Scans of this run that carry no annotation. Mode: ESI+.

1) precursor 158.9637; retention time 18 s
m/z (Th)	I
90.9765	100
99.0914	4
100.0754	35
141.1017	3
142.0971	4

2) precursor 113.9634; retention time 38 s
m/z (Th)	I
79.0542	2
82.0651	3
86.0599	31
90.9475	100
91.0010	3
91.0572	32
96.0441	3
96.0805	4
97.0283	3
108.9580	26
113.9634	31

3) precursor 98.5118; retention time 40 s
m/z (Th)	I
77.9988	12
81.0335	10
87.0039	100
90.9475	14
96.0091	8

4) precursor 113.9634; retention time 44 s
m/z (Th)	I
79.0543	2
86.0599	12
90.9475	100
91.0009	2
91.0572	31
96.0441	3
96.0806	3
108.9580	27
113.9635	34

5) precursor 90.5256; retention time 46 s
m/z (Th)	I
79.0179	100
88.0231	37

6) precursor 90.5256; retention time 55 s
m/z (Th)	I
79.0179	100
88.0230	46

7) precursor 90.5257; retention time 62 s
m/z (Th)	I
79.0179	100
88.0231	50

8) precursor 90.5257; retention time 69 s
m/z (Th)	I
79.0179	100
88.0231	63

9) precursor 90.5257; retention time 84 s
m/z (Th)	I
79.0180	100
87.0046	2
88.0230	44

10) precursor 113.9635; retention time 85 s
m/z (Th)	I
79.0542	5
86.0600	9
90.9476	100
91.0011	4
91.0572	58
93.0365	2
96.0806	4
96.0884	3
97.0646	2
108.9581	26
113.9635	32

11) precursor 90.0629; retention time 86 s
m/z (Th)	I
79.0180	100
87.0040	29
88.0230	44
90.0629	4

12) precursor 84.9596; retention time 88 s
m/z (Th)	I
84.9597	100
85.0284	12
85.0396	9
85.0479	4
85.0648	4
85.0759	11
85.0840	2

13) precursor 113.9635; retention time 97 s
m/z (Th)	I
79.0544	5
86.0600	6
90.9476	100
91.0009	6
91.0572	80
93.0365	4
96.0809	5
108.9581	23
113.9635	33

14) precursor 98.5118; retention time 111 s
m/z (Th)	I
77.9989	11
87.0040	100
90.9476	14
96.0091	9

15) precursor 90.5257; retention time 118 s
m/z (Th)	I
79.0180	100
88.0231	49

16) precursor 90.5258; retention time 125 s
m/z (Th)	I
79.0179	100
88.0231	45

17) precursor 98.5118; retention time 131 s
m/z (Th)	I
77.9988	8
87.0039	100
90.9475	14
96.0092	9

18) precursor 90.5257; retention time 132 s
m/z (Th)	I
79.0179	100
88.0231	61

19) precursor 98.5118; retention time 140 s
m/z (Th)	I
77.9989	9
87.0040	100
90.9475	16
96.0091	9

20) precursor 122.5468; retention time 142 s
m/z (Th)	I
79.0179	100
88.0231	41
95.0490	4
97.0281	2

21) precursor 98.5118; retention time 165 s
m/z (Th)	I
77.9987	7
87.0040	100
90.9475	13
96.0091	11

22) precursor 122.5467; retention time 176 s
m/z (Th)	I
79.0179	100
88.0230	41

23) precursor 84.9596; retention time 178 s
m/z (Th)	I
84.9596	100
85.0283	9
85.0397	12
85.0759	12
85.0836	2

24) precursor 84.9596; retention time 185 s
m/z (Th)	I
81.0581	1
84.9597	100

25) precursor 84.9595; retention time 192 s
m/z (Th)	I
84.9597	100
85.0286	9
85.0397	13
85.0515	2
85.0760	12

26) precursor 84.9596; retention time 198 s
m/z (Th)	I
84.9596	100
85.0284	10
85.0397	19
85.0473	3
85.0760	15

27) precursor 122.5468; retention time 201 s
m/z (Th)	I
79.0179	100
88.0230	45
95.0490	3

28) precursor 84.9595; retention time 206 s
m/z (Th)	I
84.9596	100
85.0283	9
85.0397	18
85.0761	14
85.0842	3

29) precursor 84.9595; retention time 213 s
m/z (Th)	I
84.9597	100
85.0286	12
85.0397	41
85.0758	26
85.0840	4

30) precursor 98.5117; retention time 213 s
m/z (Th)	I
77.8722	3
77.9988	3
79.0543	3
79.9430	3
87.0039	100
90.9475	18
96.0091	13

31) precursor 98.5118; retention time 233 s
m/z (Th)	I
81.0448	8
87.0039	100
90.9475	7
96.0092	5

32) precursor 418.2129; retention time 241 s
m/z (Th)	I
91.0540	60
326.1507	43
418.2135	100

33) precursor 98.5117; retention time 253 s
m/z (Th)	I
77.9988	5
81.0451	4
87.0040	100
90.9475	16

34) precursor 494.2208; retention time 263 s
m/z (Th)	I
91.0540	27
92.0259	2
116.1067	1
134.0962	1
297.0803	1
348.1722	1
372.1487	1
384.1484	12
386.1639	6
402.1589	14
494.2211	100

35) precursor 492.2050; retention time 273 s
m/z (Th)	I
91.0541	39
235.0866	1
313.0745	1
364.1674	2
400.1433	43
492.2057	100

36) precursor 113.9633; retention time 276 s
m/z (Th)	I
81.9958	13
86.0599	11
90.9475	19
91.0010	100
91.0572	4
96.0805	4
100.0064	7
108.9580	6
113.9634	5

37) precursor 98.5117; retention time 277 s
m/z (Th)	I
77.9991	7
81.0448	8
87.0039	100
90.9475	25
96.0093	5

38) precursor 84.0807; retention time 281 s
m/z (Th)	I
78.9746	4
84.0808	100

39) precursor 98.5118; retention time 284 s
m/z (Th)	I
77.9990	6
81.0442	5
87.0039	100
90.9476	21
96.0091	7

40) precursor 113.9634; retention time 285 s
m/z (Th)	I
79.0544	3
81.9959	18
86.0599	8
90.9476	13
91.0011	100
91.0573	3
96.0805	5
100.0063	5
108.9583	3
113.9633	7

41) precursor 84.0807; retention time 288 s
m/z (Th)	I
84.0444	100
84.0808	68

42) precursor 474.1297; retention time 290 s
m/z (Th)	I
92.0260	84
94.0230	29
133.1007	2
169.0408	8
171.0381	2
184.0284	8
265.1349	4
301.1110	17
303.1083	12
436.1591	7
438.1537	14
474.1299	100

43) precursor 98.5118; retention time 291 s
m/z (Th)	I
81.0448	7
81.0701	5
87.0041	100
90.9476	9
96.0094	5

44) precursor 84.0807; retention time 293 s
m/z (Th)	I
76.7221	3
84.0808	100

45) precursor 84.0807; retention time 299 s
m/z (Th)	I
84.0444	100
84.0556	15
84.0807	81

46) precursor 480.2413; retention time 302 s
m/z (Th)	I
91.0540	33
116.1067	1
301.1111	1
352.2030	13
388.1796	23
444.2653	2
480.2419	100

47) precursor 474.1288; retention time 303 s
m/z (Th)	I
92.0260	86
94.0230	28
204.9988	2
217.0181	3
219.0151	3
301.1111	34
303.1080	33
474.1299	100

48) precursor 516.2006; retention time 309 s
m/z (Th)	I
91.0540	41
116.1067	1
125.0150	2
127.0120	1
337.0692	3
350.1881	2
352.1829	1
386.1636	1
388.1606	3
390.1766	2
424.1377	30
480.2242	1
516.2000	100

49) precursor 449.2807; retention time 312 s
m/z (Th)	I
91.0540	23
92.0573	8
116.1065	1
269.1476	1
270.1502	1
356.2160	9
357.2191	26
449.2815	100

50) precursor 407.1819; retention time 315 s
m/z (Th)	I
101.8805	4
133.0645	89
172.8824	4
235.1327	8
407.1779	100

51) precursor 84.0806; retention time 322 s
m/z (Th)	I
84.0443	100
84.0555	15
84.0637	18
84.0807	91

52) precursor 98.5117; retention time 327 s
m/z (Th)	I
81.0445	14
87.0039	100
90.9475	19

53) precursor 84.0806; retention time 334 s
m/z (Th)	I
84.0443	100
84.0556	21
84.0807	88

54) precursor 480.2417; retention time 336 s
m/z (Th)	I
91.0540	28
125.0150	2
134.0962	1
301.1115	2
354.2185	2
388.1795	35
480.2416	100

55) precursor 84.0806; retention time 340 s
m/z (Th)	I
84.0444	87
84.0558	14
84.0807	100

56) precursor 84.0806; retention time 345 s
m/z (Th)	I
75.0653	4
84.0807	100

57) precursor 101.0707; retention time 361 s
m/z (Th)	I
86.7089	3
101.0708	100

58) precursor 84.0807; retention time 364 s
m/z (Th)	I
84.0444	60
84.0558	15
84.0638	14
84.0808	100

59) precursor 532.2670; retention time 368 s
m/z (Th)	I
263.0461	18
319.1087	40
375.1715	100
431.2338	45
487.2963	32
532.2652	5

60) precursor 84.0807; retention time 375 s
m/z (Th)	I
84.0444	75
84.0557	22
84.0637	17
84.0808	100

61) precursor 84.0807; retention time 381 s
m/z (Th)	I
84.0444	64
84.0556	17
84.0638	20
84.0808	100

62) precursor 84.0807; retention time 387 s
m/z (Th)	I
84.0445	44
84.0558	18
84.0636	13
84.0808	100

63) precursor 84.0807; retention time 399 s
m/z (Th)	I
84.0445	49
84.0556	22
84.0637	23
84.0808	100

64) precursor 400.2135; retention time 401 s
m/z (Th)	I
103.9553	15
121.9660	100
144.9819	52
162.9690	20
162.9815	4
176.9968	3
180.9916	3
194.9586	7
205.0280	11
219.0440	10
233.0592	8
247.0747	6
259.1476	12
261.0907	3

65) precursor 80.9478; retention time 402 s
m/z (Th)	I
79.0543	12
80.9479	100

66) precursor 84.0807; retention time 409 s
m/z (Th)	I
84.0445	31
84.0557	20
84.0637	17
84.0808	100

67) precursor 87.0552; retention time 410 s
m/z (Th)	I
87.0552	100
87.0631	62
87.0916	20
87.0999	7

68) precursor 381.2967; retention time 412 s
m/z (Th)	I
76.9924	3
81.0698	5
95.0856	7
107.0849	4
109.1014	4
129.0472	4
133.9559	3
139.0750	3
252.1531	4
293.1705	5
323.1443	4
381.2919	100

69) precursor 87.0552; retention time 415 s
m/z (Th)	I
87.0553	100
87.0631	46
87.0915	16
87.0996	3

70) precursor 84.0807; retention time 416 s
m/z (Th)	I
84.0445	26
84.0558	21
84.0636	20
84.0808	100

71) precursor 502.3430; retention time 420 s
m/z (Th)	I
289.0979	7
345.1612	24
401.2234	100
457.2858	51

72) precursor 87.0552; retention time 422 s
m/z (Th)	I
80.7952	2
87.0553	100

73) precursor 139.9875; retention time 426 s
m/z (Th)	I
83.0857	4
98.0713	6
98.9613	6
114.0892	4
116.9716	100
139.9881	5

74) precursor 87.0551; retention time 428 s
m/z (Th)	I
82.1475	2
87.0553	100

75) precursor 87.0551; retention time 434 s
m/z (Th)	I
87.0552	100
87.0631	32
87.0916	22
87.1001	4

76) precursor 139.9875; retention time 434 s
m/z (Th)	I
75.9456	3
83.0854	5
98.0591	3
98.9610	10
111.9681	3
116.9716	100
122.0706	3
139.9879	5

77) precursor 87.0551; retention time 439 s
m/z (Th)	I
87.0552	100
87.0631	48
87.0914	41

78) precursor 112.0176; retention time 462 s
m/z (Th)	I
88.0042	6
89.0018	100
97.0093	3
98.0070	61

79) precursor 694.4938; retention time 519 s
m/z (Th)	I
327.0781	12
383.1397	22
439.2023	50
495.2650	100
551.3263	50
607.3898	55
663.4522	33

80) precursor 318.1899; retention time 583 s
m/z (Th)	I
90.9748	18
150.9749	13
189.8807	7
204.0189	8
206.0171	6
210.9780	7
221.9199	14
226.9728	5
230.9070	8
249.9146	14
267.9387	5
277.0603	15
294.9494	42
295.0710	100

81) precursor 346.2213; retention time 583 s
m/z (Th)	I
90.9765	100
150.9752	4
158.9642	4
228.9091	52
230.9075	6
251.9252	5
264.1001	2
272.9153	3
277.9091	7
278.9348	4
296.0733	7
304.9521	2
322.9607	94

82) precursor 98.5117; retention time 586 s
m/z (Th)	I
77.9988	7
81.0447	5
87.0039	100
90.9475	23
96.0091	11

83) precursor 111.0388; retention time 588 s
m/z (Th)	I
77.9989	3
79.0179	10
87.0039	23
88.0041	100
94.0285	3
97.0093	41
99.0133	3

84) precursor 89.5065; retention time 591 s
m/z (Th)	I
77.9988	10
87.0040	100

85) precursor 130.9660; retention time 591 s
m/z (Th)	I
77.9987	16
87.0039	100
88.0039	5
96.0090	4
99.0133	3
107.9501	2
113.9634	68
125.9607	2

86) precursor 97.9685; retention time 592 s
m/z (Th)	I
77.9987	6
86.0063	10
87.0039	100
90.9475	42
96.0091	7

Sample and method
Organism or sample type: Homo sapiens
Mass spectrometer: Q Exactive
This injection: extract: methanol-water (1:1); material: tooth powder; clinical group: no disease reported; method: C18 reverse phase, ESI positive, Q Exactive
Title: phase2 1000 teeth
Repository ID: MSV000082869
